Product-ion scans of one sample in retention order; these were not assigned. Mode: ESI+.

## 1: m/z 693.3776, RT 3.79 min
693.378:100
369.351:25
691.142:4
633.210:4
59.064:3
144.029:3
658.420:2
290.084:1
201.166:1

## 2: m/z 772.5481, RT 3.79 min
754.538:100
772.550:59
184.074:22

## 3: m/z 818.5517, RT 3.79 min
800.577:100
401.340:62
184.073:42
762.508:27
782.571:20
661.406:19
633.329:16
706.423:15
632.337:12
577.268:11

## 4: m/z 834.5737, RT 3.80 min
817.549:100
834.575:31
761.485:16
576.268:10
632.333:9
688.396:8
660.400:6
772.532:4

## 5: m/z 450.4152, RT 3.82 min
347.315:100
59.063:62
433.384:54
433.159:14
151.097:14
60.066:11
285.285:8
89.058:7
415.266:6
133.088:5

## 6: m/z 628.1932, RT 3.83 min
355.069:100
371.100:82
445.113:23
341.018:20
611.427:19
207.030:19
281.051:18
383.333:18
267.000:17
445.139:16

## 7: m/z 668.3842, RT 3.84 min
651.361:100
668.393:24
353.189:8
595.289:5

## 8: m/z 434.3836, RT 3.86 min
374.272:100
399.330:25
399.302:13
392.286:10
417.168:8
399.250:8
417.345:5
98.976:5
355.259:5

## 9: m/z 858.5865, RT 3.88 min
858.582:100
840.574:21
184.073:10
822.562:4
740.489:1

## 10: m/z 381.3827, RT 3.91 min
381.382:100
172.941:78
200.969:33
130.939:25
260.966:21
260.952:19
154.933:15
261.030:14
214.957:13
277.001:10

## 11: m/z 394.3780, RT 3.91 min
59.063:100
394.380:50
195.124:41
149.025:29
377.318:29
150.025:23
151.029:20
133.087:11
152.032:8
334.307:6

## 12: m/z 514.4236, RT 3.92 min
88.114:100
514.420:83
479.372:13
479.397:13
342.335:11

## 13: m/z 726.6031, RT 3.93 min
391.282:100
149.023:30
167.034:10
279.161:9
726.593:7
113.134:6
397.299:4

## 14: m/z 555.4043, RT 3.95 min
383.326:100
555.407:37
538.386:29
386.297:29
372.108:23
371.104:18
413.262:12
356.065:9
223.070:5
268.002:4

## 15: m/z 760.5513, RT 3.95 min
760.550:100
742.539:99
184.073:23
177.091:4

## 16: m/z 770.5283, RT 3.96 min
770.532:100
752.525:47
184.075:16
710.447:3
752.568:2

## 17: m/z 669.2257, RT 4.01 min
669.222:100
279.093:24
219.177:23
59.064:17
652.371:11
651.438:11
369.346:8
383.335:8
413.267:8
370.355:7

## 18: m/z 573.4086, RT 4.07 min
370.359:100
573.404:89
369.350:70
161.133:28
133.099:23
135.114:13
178.094:11
59.064:11
259.244:7
556.409:7

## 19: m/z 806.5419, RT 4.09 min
806.542:100
788.531:19
184.074:11
414.268:2
416.218:2
756.563:1
788.587:1
415.206:1
803.967:1
399.249:1

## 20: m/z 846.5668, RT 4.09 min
846.563:100
828.557:88
184.074:19

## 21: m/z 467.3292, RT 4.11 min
411.260:100
355.207:74
411.296:26
391.284:14
231.088:10
175.011:9
426.368:9
175.023:7
450.346:6
432.353:6

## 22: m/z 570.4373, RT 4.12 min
570.440:100
177.092:52
371.206:16
383.332:6
133.064:5
535.456:2

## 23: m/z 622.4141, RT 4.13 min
622.416:100
605.410:14
254.075:13
383.337:12
253.072:11
184.071:8
369.345:6
399.192:4
605.256:4
587.417:3

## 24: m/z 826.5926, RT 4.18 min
826.582:100
808.581:52
184.073:14
436.342:6
790.574:5
391.285:2

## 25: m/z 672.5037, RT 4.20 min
672.504:100
177.091:22
369.350:10
459.254:3
637.466:3
133.063:3
184.075:2
655.394:2
493.386:2
459.272:1

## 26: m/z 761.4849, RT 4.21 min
761.484:100
219.175:83
744.455:10
179.106:4

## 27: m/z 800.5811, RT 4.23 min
782.568:100
800.573:74
184.073:20
392.288:9
393.290:5
391.284:5

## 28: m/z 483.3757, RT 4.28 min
425.305:100
369.244:86
59.063:57
283.177:30
465.352:27
466.378:25
466.126:24
423.326:24
341.245:22
245.154:15

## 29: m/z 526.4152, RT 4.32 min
526.410:100
177.091:62
327.191:28
133.066:8
102.127:7
509.397:6
491.370:6
425.293:4
177.112:3
89.059:3

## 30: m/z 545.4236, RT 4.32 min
369.346:100
545.420:18
369.383:9
527.401:8
287.271:8
133.065:7
135.119:6
161.132:6
149.139:6
167.995:5

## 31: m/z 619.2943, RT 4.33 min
619.293:100
589.281:13
370.355:5
602.441:3
563.228:3
533.217:3
361.162:2
117.011:2
369.351:2
305.104:2

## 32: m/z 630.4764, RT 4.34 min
369.351:100
630.471:67
367.337:11
613.446:9
357.063:7
371.106:6
571.363:5
431.087:5
595.440:5
215.177:4

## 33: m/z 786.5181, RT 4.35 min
768.547:100
184.073:36
757.556:14
383.327:10
367.333:8
756.561:6
379.201:6
751.556:6
369.353:5

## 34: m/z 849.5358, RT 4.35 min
831.570:100
184.072:23
608.255:9
832.455:4
790.529:4

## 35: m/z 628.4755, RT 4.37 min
628.475:100
177.092:30
611.434:20
369.355:13
355.069:13
569.352:12
371.097:9
415.235:7
467.378:7
355.215:7

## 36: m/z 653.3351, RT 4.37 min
653.338:100
447.172:15
353.188:9
323.170:8
391.114:5
413.262:3
619.283:3
380.219:2
59.063:2
383.199:2

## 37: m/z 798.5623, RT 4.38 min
780.555:100
798.560:68
391.285:26
184.073:19
739.482:7
615.485:5
149.024:5

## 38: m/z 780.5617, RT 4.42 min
780.568:100
597.508:12
721.498:12
184.073:4
762.535:2
383.332:1
573.488:1
579.490:1
745.497:1

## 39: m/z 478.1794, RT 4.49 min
88.113:100
371.101:93
355.071:60
281.052:58
297.083:35
478.177:25
223.064:24
221.085:20
266.999:19
207.031:12

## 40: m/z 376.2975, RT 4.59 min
374.272:100
256.960:87
267.262:56
359.312:44
295.230:39
274.971:38
359.237:22
341.277:21
341.316:21

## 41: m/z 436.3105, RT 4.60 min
436.308:100
376.288:47
394.299:16
374.274:5
419.309:4
392.286:3
419.160:3
391.281:2

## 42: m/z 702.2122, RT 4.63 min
702.217:100
355.069:71
371.104:50
429.090:42
445.114:36
281.054:16
644.300:16
297.082:15
643.290:14
285.015:12

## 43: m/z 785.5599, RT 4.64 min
785.569:100
767.548:33
184.074:11
369.352:9
368.345:9
383.330:8
384.338:8
367.343:7
370.358:7
429.331:4

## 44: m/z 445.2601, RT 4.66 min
427.253:100
247.064:19
410.381:15
347.231:10
296.996:9
279.055:9
314.996:6
180.978:5

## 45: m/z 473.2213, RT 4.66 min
417.160:100
473.221:38
361.194:12
361.099:10
147.021:10
417.255:5
305.131:4
305.036:4

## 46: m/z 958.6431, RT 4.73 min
621.310:100
958.644:48
565.248:11
509.185:7

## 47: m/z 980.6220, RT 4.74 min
643.292:100
950.436:45
980.626:26
621.309:18
950.941:15
638.342:9
622.311:6
951.447:4

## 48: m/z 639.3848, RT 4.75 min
622.312:100
566.250:46
510.188:32
509.185:22
565.248:14
336.181:14
454.127:14
335.178:11
453.123:11
279.115:9

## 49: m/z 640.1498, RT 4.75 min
623.316:100
567.254:29
511.191:27
510.189:20
622.315:16
566.251:11
455.130:7
454.126:7
336.182:5
509.185:5

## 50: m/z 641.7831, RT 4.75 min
624.320:100
512.197:18
568.257:16
511.193:14
567.253:6
456.132:4
455.129:4

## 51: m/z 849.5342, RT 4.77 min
831.574:100
219.175:21
184.074:21
646.314:9
534.187:8
590.249:6
466.235:4
814.491:4

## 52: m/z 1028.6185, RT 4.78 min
621.309:100
638.335:35
1028.615:11
565.247:8
509.184:4

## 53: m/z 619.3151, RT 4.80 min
383.322:100
619.322:97
565.252:69
370.361:47
368.342:42
337.158:40
281.096:37
601.415:36
509.200:27
147.118:18

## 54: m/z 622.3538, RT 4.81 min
510.190:100
566.252:76
509.186:36
454.128:27
223.053:18
453.124:17
336.182:17
279.115:15
280.119:13
335.178:13

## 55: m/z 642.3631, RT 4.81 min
625.323:100
569.258:12
513.197:10
512.195:9
568.257:5
624.320:4

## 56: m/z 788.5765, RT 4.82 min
770.570:100
788.580:71
184.074:25

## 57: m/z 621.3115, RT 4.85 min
621.307:100
509.184:53
565.247:37
453.122:18
335.177:13
279.114:12
223.052:10
271.206:9
433.153:5
397.059:4

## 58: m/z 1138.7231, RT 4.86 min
621.308:100
638.335:55
1138.718:20
565.247:6

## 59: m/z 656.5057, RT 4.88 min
656.504:100
369.354:61
467.373:40
383.244:29
639.450:10
639.308:9
639.421:5
367.341:4
591.366:3
638.299:3

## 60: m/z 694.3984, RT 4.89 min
694.400:100
579.537:65
74.099:8
621.311:8
677.509:4
641.509:3
634.173:3
676.518:3

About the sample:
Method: reversed phase LC-QTOF
Run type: pooled QC
Project: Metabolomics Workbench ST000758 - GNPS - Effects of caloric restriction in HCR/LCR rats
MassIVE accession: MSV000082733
